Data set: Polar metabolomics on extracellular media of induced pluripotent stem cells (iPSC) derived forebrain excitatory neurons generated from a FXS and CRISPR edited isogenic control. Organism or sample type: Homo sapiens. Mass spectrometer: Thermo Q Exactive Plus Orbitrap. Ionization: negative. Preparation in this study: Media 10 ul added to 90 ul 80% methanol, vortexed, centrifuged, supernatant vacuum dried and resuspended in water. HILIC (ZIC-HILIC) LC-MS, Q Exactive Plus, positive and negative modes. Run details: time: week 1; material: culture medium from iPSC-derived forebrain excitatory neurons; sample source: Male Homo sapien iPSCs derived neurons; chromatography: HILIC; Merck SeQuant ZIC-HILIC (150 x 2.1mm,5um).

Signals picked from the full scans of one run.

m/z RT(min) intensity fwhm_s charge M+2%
116.110 6.62 1.8e5 11 - -
276.109 6.62 1.1e5 14 - -
84.019 6.62 5.5e4 10 - -
77.968 6.62 5.3e4 39 - -
100.003 6.62 5.3e4 13 - -
231.107 6.62 4.3e4 19 - -
153.066 6.62 4.0e4 6 - -
137.103 6.62 4.0e4 13 - -
345.061 6.62 3.9e4 9 - -
253.117 6.63 5.8e4 6 - -
75.007 6.65 2.2e5 21 - -
94.003 6.65 1.2e5 11 - -
116.031 6.65 1.2e5 6 - -
116.083 6.67 9.2e4 9 - -
170.118 6.67 7.6e4 14 - -
362.086 6.67 6.6e4 14 - -
328.102 6.67 5.8e4 17 - -
232.925 6.67 5.4e4 33 - -
192.066 6.67 5.1e4 20 - -
149.035 6.67 4.9e4 20 - -
96.968 6.67 4.5e4 13 - -
184.097 6.67 4.4e4 6 - -
287.055 6.67 4.0e4 4 - -
215.068 6.67 3.9e4 11 - -
147.044 6.67 3.9e4 9 - -
80.010 6.67 3.7e4 6 - -
245.992 6.68 4.0e4 19 - -
260.013 6.70 5.9e4 10 - -
281.116 6.70 3.9e4 26 - -
288.022 6.70 3.4e4 10 - -
116.031 6.72 8.5e4 9 - -
244.119 6.72 7.2e4 17 - -
132.029 6.72 7.1e4 11 - -
137.046 6.72 7.0e4 13 - -
344.042 6.72 6.7e4 10 1 -
173.957 6.72 5.3e4 9 - -
269.099 6.72 5.1e4 14 - -
93.045 6.72 5.1e4 11 - -
164.065 6.72 4.2e4 7 - -
251.101 6.74 1.2e5 10 - -
140.071 6.74 1.1e5 44 - -
165.091 6.74 1.1e5 37 - -
180.033 6.74 1.0e5 43 - -
156.066 6.74 6.6e4 33 - -
236.105 6.74 4.7e4 30 - -
221.104 6.74 4.0e4 15 - -
291.094 6.74 3.6e4 9 - -
242.041 6.77 1.3e5 24 - -
238.128 6.77 1.1e5 44 - -
139.006 6.77 8.2e4 36 - -
154.048 6.77 7.9e4 14 - -
79.956 6.77 7.2e4 33 - -
132.867 6.77 7.1e4 31 - -
238.109 6.77 7.0e4 30 - -
219.088 6.77 6.2e4 11 - -
170.081 6.77 6.2e4 36 - -
220.101 6.77 5.6e4 10 - -
132.065 6.77 5.6e4 7 - -
77.968 6.77 5.4e4 30 - -
223.039 6.77 4.7e4 21 - -
197.057 6.77 4.2e4 14 - -
325.144 6.77 3.8e4 11 - -
146.965 6.79 2.7e5 37 - -
168.033 6.79 2.1e5 16 - -
114.044 6.79 1.5e5 7 - -
96.976 6.79 1.2e5 93 - -
114.049 6.79 1.1e5 10 - -
142.086 6.79 8.7e4 50 - -
203.013 6.79 8.6e4 36 - -
188.023 6.79 5.9e4 21 - -
130.050 6.79 4.8e4 7 - -
285.039 6.79 3.4e4 13 - -
94.003 6.81 1.6e5 4 - -
180.077 6.81 9.6e4 17 - -
140.045 6.81 8.3e4 29 - -
172.046 6.81 8.1e4 21 - -
317.112 6.81 8.0e4 13 - -
137.046 6.81 7.4e4 6 - -
98.035 6.81 6.7e4 40 - -
79.029 6.81 6.1e4 17 - -
308.013 6.81 6.0e4 10 - -
248.973 6.81 3.5e4 4 - -
292.192 6.81 3.4e4 4 - -
401.087 6.81 3.2e4 9 - -
183.067 6.84 2.8e5 7 - -
146.035 6.84 2.7e5 14 - -
174.066 6.84 2.2e5 6 - -
267.066 6.84 2.2e5 19 - -
119.072 6.84 2.0e5 13 - -
200.057 6.84 1.8e5 6 - -
163.039 6.84 1.8e5 16 - -
239.105 6.84 1.8e5 6 - -
169.051 6.84 1.7e5 10 - -
147.030 6.84 1.6e5 13 - -
242.104 6.84 1.6e5 6 - -
203.093 6.84 1.6e5 6 - -
211.073 6.84 1.6e5 7 - -
243.100 6.84 1.3e5 4 - -
241.084 6.84 1.3e5 6 - -
255.100 6.84 1.2e5 4 - -
